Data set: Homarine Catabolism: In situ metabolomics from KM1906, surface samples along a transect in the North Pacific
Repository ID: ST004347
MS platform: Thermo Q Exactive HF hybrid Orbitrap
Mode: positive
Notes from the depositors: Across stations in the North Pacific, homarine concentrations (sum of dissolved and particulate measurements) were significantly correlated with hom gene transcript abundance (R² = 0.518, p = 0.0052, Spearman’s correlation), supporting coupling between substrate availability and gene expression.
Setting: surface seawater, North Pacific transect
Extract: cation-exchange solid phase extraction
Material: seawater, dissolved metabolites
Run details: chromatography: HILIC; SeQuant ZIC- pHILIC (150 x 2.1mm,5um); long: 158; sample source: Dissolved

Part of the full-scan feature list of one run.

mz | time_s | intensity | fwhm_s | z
299.943 | 1165 | 1.4e4 | 7 | -
502.881 | 1166 | 2.2e4 | 56 | -
340.268 | 1166 | 1.7e4 | 12 | -
124.041 | 1168 | 2.0e4 | 17 | -
522.872 | 1168 | 1.8e4 | 67 | -
81.070 | 1168 | 1.5e4 | 24 | -
60.058 | 1169 | 1.6e4 | 94 | -
412.889 | 1169 | 1.5e4 | 14 | -
99.044 | 1169 | 1.5e4 | 13 | -
173.081 | 1172 | 1.5e4 | 24 | -
104.107 | 1173 | 1.8e4 | 63 | -
93.070 | 1173 | 1.5e4 | 70 | -
159.149 | 1173 | 1.5e4 | 36 | -
312.040 | 1174 | 1.5e4 | 23 | -
420.332 | 1175 | 1.7e4 | 47 | -
166.064 | 1176 | 1.8e4 | 180 | -
383.877 | 1176 | 1.7e4 | 107 | -
184.920 | 1177 | 1.4e4 | 18 | -
380.899 | 1179 | 1.5e4 | 82 | -
479.863 | 1179 | 2.4e4 | 32 | -
294.972 | 1179 | 2.2e4 | 201 | -
356.279 | 1179 | 1.8e4 | 6 | -
180.940 | 1179 | 1.5e4 | 42 | -
124.041 | 1181 | 2.1e4 | 26 | -
91.030 | 1181 | 2.0e4 | 65 | -
151.097 | 1181 | 1.5e4 | 15 | -
195.088 | 1182 | 1.7e4 | 50 | -
251.985 | 1182 | 1.6e4 | 43 | -
97.065 | 1183 | 2.4e4 | 12 | -
207.018 | 1183 | 1.8e4 | 94 | -
280.983 | 1183 | 1.5e4 | 7 | -
120.056 | 1184 | 5.7e4 | 13 | -
480.859 | 1184 | 2.0e4 | 11 | -
124.043 | 1184 | 1.7e4 | 9 | -
212.212 | 1184 | 1.7e4 | 50 | -
210.930 | 1184 | 1.6e4 | 20 | -
96.056 | 1185 | 5.1e4 | 22 | -
85.051 | 1185 | 5.0e4 | 9 | -
123.055 | 1185 | 3.4e4 | 18 | -
86.097 | 1185 | 2.3e4 | 15 | -
113.046 | 1185 | 2.2e4 | 17 | -
323.910 | 1185 | 1.9e4 | 12 | -
125.090 | 1185 | 1.7e4 | 35 | -
178.123 | 1185 | 1.7e4 | 166 | -
125.107 | 1185 | 1.6e4 | 58 | -
240.069 | 1185 | 1.5e4 | 12 | -
123.081 | 1185 | 1.5e4 | 16 | -
69.045 | 1186 | 3.7e4 | 7 | -
193.002 | 1186 | 2.0e4 | 131 | -
227.260 | 1186 | 2.0e4 | 26 | -
318.900 | 1186 | 1.8e4 | 18 | -
111.039 | 1186 | 1.6e4 | 7 | -
266.915 | 1186 | 1.5e4 | 25 | -
105.070 | 1187 | 1.9e4 | 64 | -
370.982 | 1187 | 1.5e4 | 11 | -
156.077 | 1187 | 1.5e4 | 66 | -
84.081 | 1187 | 1.5e4 | 12 | -
249.185 | 1188 | 1.7e4 | 48 | -
85.077 | 1189 | 3.8e4 | 29 | -
103.087 | 1189 | 2.0e4 | 16 | -
166.050 | 1190 | 1.8e4 | 62 | -
212.165 | 1190 | 1.8e4 | 115 | -
250.892 | 1190 | 1.7e4 | 51 | -
157.086 | 1192 | 1.5e4 | 64 | -
123.081 | 1193 | 1.8e4 | 31 | -
137.071 | 1193 | 1.5e4 | 11 | -
229.199 | 1193 | 1.8e4 | 25 | -
213.077 | 1193 | 1.6e4 | 43 | -
93.045 | 1193 | 1.5e4 | 77 | -
182.027 | 1194 | 1.8e4 | 52 | -
171.959 | 1195 | 2.0e4 | 179 | -
89.060 | 1195 | 1.6e4 | 29 | -
75.094 | 1196 | 1.5e4 | 36 | -
169.086 | 1197 | 1.9e4 | 159 | -
230.140 | 1197 | 1.7e4 | 29 | -
447.347 | 1199 | 1.8e4 | 26 | -
102.034 | 1199 | 1.6e4 | 6 | -
67.042 | 1200 | 1.6e4 | 27 | -
358.919 | 1200 | 1.4e4 | 8 | -
381.881 | 1201 | 1.9e4 | 15 | -
353.906 | 1201 | 1.9e4 | 12 | -
379.901 | 1202 | 1.8e4 | 51 | -
183.138 | 1202 | 1.7e4 | 6 | -
620.780 | 1203 | 1.6e4 | 7 | -
227.263 | 1204 | 1.5e4 | 7 | -
208.934 | 1206 | 3.7e4 | 90 | -
117.066 | 1206 | 1.4e4 | 17 | -
198.944 | 1207 | 1.7e4 | 52 | -
81.070 | 1207 | 1.6e4 | 23 | -
173.081 | 1207 | 1.6e4 | 18 | -
232.114 | 1208 | 1.9e4 | 131 | -
109.065 | 1208 | 1.6e4 | 20 | -
60.058 | 1208 | 1.5e4 | 8 | -
136.950 | 1209 | 7.0e4 | 139 | -
215.164 | 1209 | 1.8e4 | 19 | -
373.947 | 1209 | 1.8e4 | 25 | -
340.268 | 1209 | 1.7e4 | 40 | -
353.905 | 1209 | 1.6e4 | 18 | -
105.070 | 1209 | 1.5e4 | 6 | -
124.041 | 1210 | 2.3e4 | 27 | -
209.154 | 1210 | 1.8e4 | 65 | -
151.097 | 1210 | 1.7e4 | 10 | -
370.982 | 1212 | 1.9e4 | 59 | -
159.149 | 1212 | 1.5e4 | 16 | -
178.986 | 1213 | 2.8e4 | 69 | -
200.968 | 1213 | 2.4e4 | 28 | -
322.867 | 1213 | 1.7e4 | 43 | -
179.010 | 1213 | 1.5e4 | 21 | -
522.872 | 1213 | 1.4e4 | 24 | -
383.877 | 1214 | 1.5e4 | 13 | -
89.060 | 1215 | 1.6e4 | 5 | -
381.880 | 1215 | 1.6e4 | 13 | -
128.082 | 1216 | 1.5e4 | 14 | -
124.040 | 1217 | 2.0e4 | 34 | -
420.332 | 1217 | 1.7e4 | 77 | -
180.982 | 1217 | 1.5e4 | 9 | -
210.930 | 1218 | 1.6e4 | 37 | -
102.034 | 1218 | 1.5e4 | 15 | -
139.988 | 1219 | 3.1e4 | 99 | -
143.011 | 1219 | 1.7e4 | 38 | -
316.188 | 1220 | 1.9e4 | 39 | -
398.914 | 1220 | 1.7e4 | 7 | -
99.067 | 1221 | 1.4e4 | 24 | -
143.154 | 1221 | 1.8e4 | 71 | -
265.177 | 1221 | 1.7e4 | 14 | -
149.117 | 1222 | 1.6e4 | 18 | -
151.097 | 1224 | 1.6e4 | 8 | -
212.212 | 1224 | 1.5e4 | 17 | -
195.138 | 1225 | 1.6e4 | 48 | -
323.910 | 1225 | 1.5e4 | 26 | -
86.097 | 1229 | 2.7e4 | 19 | -
105.070 | 1229 | 1.7e4 | 39 | -
96.045 | 1230 | 7.4e4 | 26 | -
85.051 | 1230 | 6.5e4 | 6 | -
96.056 | 1230 | 6.3e4 | 19 | -
111.056 | 1230 | 5.2e4 | 28 | -
120.056 | 1230 | 4.7e4 | 18 | -
123.056 | 1230 | 4.4e4 | 14 | -
69.045 | 1230 | 4.3e4 | 23 | -
113.046 | 1230 | 4.1e4 | 4 | -
127.073 | 1230 | 3.4e4 | 22 | -
97.051 | 1230 | 2.7e4 | 14 | -
261.143 | 1230 | 2.4e4 | 28 | -
144.081 | 1230 | 2.3e4 | 12 | -
135.067 | 1230 | 2.3e4 | 27 | -
84.081 | 1230 | 1.8e4 | 7 | -
121.051 | 1230 | 1.7e4 | 4 | -
200.201 | 1230 | 1.7e4 | 19 | -
197.154 | 1230 | 1.7e4 | 15 | -
136.076 | 1230 | 1.7e4 | 20 | -
313.996 | 1231 | 1.9e4 | 85 | -
157.122 | 1231 | 1.9e4 | 107 | -
300.928 | 1231 | 1.9e4 | 35 | -
174.113 | 1232 | 2.3e4 | 102 | -
99.067 | 1232 | 1.6e4 | 13 | -
229.073 | 1233 | 7.6e4 | 402 | -
311.945 | 1233 | 2.1e4 | 106 | -
261.121 | 1233 | 2.0e4 | 54 | -
210.930 | 1233 | 1.7e4 | 40 | -
101.079 | 1233 | 1.5e4 | 42 | -
156.077 | 1233 | 1.5e4 | 24 | -
149.117 | 1233 | 1.5e4 | 13 | -
93.041 | 1233 | 1.4e4 | 6 | -
103.087 | 1234 | 2.0e4 | 70 | -
214.984 | 1234 | 1.9e4 | 88 | -
202.144 | 1234 | 1.9e4 | 127 | -
398.913 | 1234 | 1.9e4 | 23 | -
121.101 | 1234 | 1.8e4 | 6 | -
256.984 | 1234 | 1.6e4 | 14 | -
153.127 | 1234 | 1.6e4 | 70 | -
134.097 | 1234 | 1.6e4 | 8 | -
172.133 | 1234 | 1.5e4 | 17 | -
381.881 | 1234 | 1.5e4 | 6 | -
106.066 | 1234 | 2.1e4 | 10 | -
506.852 | 1234 | 1.8e4 | 93 | -
303.903 | 1234 | 1.8e4 | 24 | -
322.867 | 1234 | 1.6e4 | 30 | -
252.928 | 1234 | 1.5e4 | 29 | -
227.261 | 1236 | 2.0e4 | 36 | -
128.082 | 1236 | 1.8e4 | 50 | -
240.142 | 1236 | 1.6e4 | 56 | -
537.166 | 1236 | 1.6e4 | 23 | -
97.065 | 1237 | 3.0e4 | 20 | -
195.088 | 1237 | 2.0e4 | 22 | -
84.045 | 1237 | 1.7e4 | 79 | -
251.985 | 1237 | 1.5e4 | 5 | -
221.017 | 1237 | 1.5e4 | 20 | -
120.072 | 1237 | 1.4e4 | 17 | -
213.077 | 1238 | 2.6e4 | 32 | -
475.893 | 1238 | 2.3e4 | 48 | -
111.039 | 1238 | 2.0e4 | 16 | -
340.268 | 1238 | 1.8e4 | 20 | -
232.114 | 1238 | 1.7e4 | 20 | -
179.064 | 1238 | 1.7e4 | 86 | -
242.914 | 1238 | 1.6e4 | 24 | -
456.883 | 1238 | 1.5e4 | 35 | -
340.866 | 1239 | 1.7e4 | 10 | -
98.995 | 1240 | 1.6e4 | 15 | -
104.107 | 1241 | 1.6e4 | 30 | -
182.027 | 1241 | 1.6e4 | 38 | -
380.859 | 1241 | 1.4e4 | 16 | -
110.060 | 1242 | 2.3e4 | 92 | -
216.160 | 1242 | 1.6e4 | 26 | -
124.041 | 1245 | 2.4e4 | 38 | -
130.958 | 1245 | 1.8e4 | 119 | -
265.177 | 1245 | 1.7e4 | 18 | -
197.154 | 1245 | 1.7e4 | 19 | -
119.062 | 1245 | 1.5e4 | 32 | -
383.877 | 1245 | 1.5e4 | 20 | -
178.903 | 1245 | 1.5e4 | 15 | -
81.070 | 1246 | 1.6e4 | 20 | -
165.091 | 1246 | 1.4e4 | 40 | -
234.116 | 1247 | 1.7e4 | 20 | -
159.149 | 1247 | 1.5e4 | 7 | -
233.967 | 1247 | 1.5e4 | 6 | -
381.880 | 1247 | 1.5e4 | 7 | -
186.953 | 1248 | 3.0e4 | 145 | -
298.902 | 1248 | 2.0e4 | 52 | -
178.123 | 1248 | 1.6e4 | 24 | -
421.873 | 1248 | 1.5e4 | 46 | -
126.092 | 1248 | 1.4e4 | 8 | -
209.154 | 1248 | 1.9e4 | 22 | -
102.055 | 1248 | 1.5e4 | 30 | -
300.928 | 1249 | 1.9e4 | 10 | -
412.889 | 1249 | 1.6e4 | 27 | -
93.045 | 1249 | 1.5e4 | 7 | -
274.936 | 1250 | 1.9e4 | 15 | -
91.030 | 1250 | 1.7e4 | 33 | -
150.091 | 1250 | 1.4e4 | 12 | -
358.877 | 1251 | 1.7e4 | 6 | -
392.960 | 1252 | 1.9e4 | 49 | -
303.903 | 1252 | 1.5e4 | 7 | -
137.096 | 1252 | 1.5e4 | 7 | -
552.871 | 1252 | 1.5e4 | 19 | -
318.900 | 1255 | 1.8e4 | 7 | -
496.872 | 1255 | 1.5e4 | 13 | -
89.060 | 1256 | 1.7e4 | 27 | -
151.097 | 1257 | 1.5e4 | 21 | -
280.911 | 1258 | 1.8e4 | 17 | -
227.259 | 1260 | 1.9e4 | 42 | -
273.960 | 1260 | 1.7e4 | 51 | -
149.060 | 1261 | 5.8e4 | 110 | -
323.910 | 1261 | 2.0e4 | 15 | -
212.165 | 1261 | 2.0e4 | 12 | -
232.114 | 1261 | 1.9e4 | 51 | -
202.144 | 1262 | 1.9e4 | 69 | -
398.913 | 1262 | 1.8e4 | 14 | -
374.856 | 1262 | 1.5e4 | 10 | -
111.039 | 1262 | 1.8e4 | 11 | -
164.971 | 1262 | 1.7e4 | 31 | -
234.116 | 1263 | 1.5e4 | 15 | -
390.964 | 1263 | 1.4e4 | 18 | -
379.901 | 1264 | 1.7e4 | 19 | -
358.877 | 1264 | 1.6e4 | 9 | -
195.088 | 1265 | 1.6e4 | 18 | -
149.117 | 1265 | 1.4e4 | 25 | -
259.916 | 1268 | 1.8e4 | 27 | -
123.081 | 1268 | 1.5e4 | 51 | -
172.133 | 1269 | 1.6e4 | 11 | -
124.041 | 1270 | 2.1e4 | 11 | -
336.859 | 1270 | 1.9e4 | 36 | -
67.042 | 1270 | 1.4e4 | 29 | -
181.939 | 1271 | 2.9e4 | 16 | -
289.248 | 1271 | 2.0e4 | 33 | -
212.212 | 1271 | 1.6e4 | 21 | -
343.896 | 1271 | 1.5e4 | 12 | -
231.159 | 1272 | 2.4e4 | 16 | -
89.060 | 1272 | 1.7e4 | 21 | -
414.836 | 1273 | 1.6e4 | 21 | -
424.264 | 1273 | 1.6e4 | 17 | -
380.859 | 1274 | 1.8e4 | 29 | -
125.082 | 1275 | 1.8e4 | 28 | -
111.044 | 1275 | 1.4e4 | 21 | -
105.070 | 1276 | 1.8e4 | 32 | -
233.122 | 1276 | 1.6e4 | 21 | -
276.921 | 1276 | 1.5e4 | 35 | -
137.057 | 1276 | 2.6e4 | 11 | -
113.046 | 1276 | 2.1e4 | 17 | -
124.041 | 1276 | 1.8e4 | 18 | -
183.138 | 1276 | 1.4e4 | 30 | -
159.022 | 1277 | 2.2e4 | 20 | -
125.090 | 1277 | 1.6e4 | 7 | -
111.067 | 1278 | 6.8e4 | 315 | -
97.051 | 1278 | 2.1e4 | 19 | -
144.081 | 1278 | 1.7e4 | 27 | -
182.027 | 1278 | 1.7e4 | 25 | -
423.869 | 1278 | 1.7e4 | 13 | -
109.065 | 1279 | 2.3e4 | 97 | -
370.982 | 1279 | 2.0e4 | 31 | -
107.061 | 1279 | 1.7e4 | 12 | -
335.978 | 1279 | 1.7e4 | 86 | -
108.056 | 1279 | 1.5e4 | 45 | -
390.964 | 1281 | 1.8e4 | 10 | -
166.065 | 1281 | 1.6e4 | 48 | -
312.040 | 1281 | 1.5e4 | 21 | -
211.169 | 1282 | 1.4e4 | 17 | -
453.881 | 1283 | 2.1e4 | 22 | -
86.097 | 1284 | 1.7e4 | 27 | -
526.884 | 1284 | 1.5e4 | 12 | -
159.149 | 1284 | 1.5e4 | 9 | -
211.062 | 1285 | 2.1e4 | 46 | -
214.984 | 1286 | 1.5e4 | 8 | -
280.911 | 1287 | 2.0e4 | 39 | -
231.159 | 1289 | 2.8e4 | 21 | -
496.872 | 1289 | 1.6e4 | 6 | -
168.123 | 1289 | 1.4e4 | 11 | -
233.123 | 1291 | 1.6e4 | 14 | -
416.374 | 1292 | 1.4e4 | 11 | -
130.933 | 1293 | 1.7e4 | 7 | -
182.165 | 1293 | 1.5e4 | 16 | -
150.091 | 1293 | 1.5e4 | 39 | -
322.867 | 1293 | 1.5e4 | 31 | -
456.883 | 1295 | 1.5e4 | 13 | -
84.045 | 1295 | 1.5e4 | 43 | -
420.332 | 1295 | 1.5e4 | 9 | -
279.159 | 1296 | 6.3e4 | 651 | -
212.212 | 1296 | 1.6e4 | 15 | -
256.984 | 1296 | 1.4e4 | 20 | -
124.041 | 1297 | 2.6e4 | 11 | -
227.262 | 1297 | 2.2e4 | 20 | -
100.040 | 1297 | 1.8e4 | 26 | -
170.118 | 1297 | 1.6e4 | 23 | -
526.883 | 1297 | 1.5e4 | 7 | -
193.002 | 1299 | 1.8e4 | 14 | -
166.050 | 1299 | 1.5e4 | 31 | -
156.077 | 1301 | 1.7e4 | 20 | -
195.088 | 1301 | 1.7e4 | 12 | -
101.079 | 1301 | 1.6e4 | 35 | -
153.127 | 1303 | 1.8e4 | 16 | -
197.154 | 1303 | 1.6e4 | 51 | -
381.880 | 1303 | 1.5e4 | 24 | -
212.165 | 1304 | 1.8e4 | 46 | -
440.906 | 1304 | 1.7e4 | 10 | -
211.170 | 1304 | 1.6e4 | 12 | -
151.097 | 1305 | 1.8e4 | 33 | -
346.882 | 1306 | 1.6e4 | 16 | -
128.082 | 1308 | 1.5e4 | 6 | -
167.154 | 1309 | 1.6e4 | 20 | -
313.996 | 1310 | 1.8e4 | 20 | -
111.117 | 1310 | 1.7e4 | 13 | -
265.177 | 1311 | 1.9e4 | 55 | -
198.944 | 1311 | 1.8e4 | 26 | -
273.960 | 1312 | 1.6e4 | 19 | -
179.064 | 1315 | 1.5e4 | 9 | -
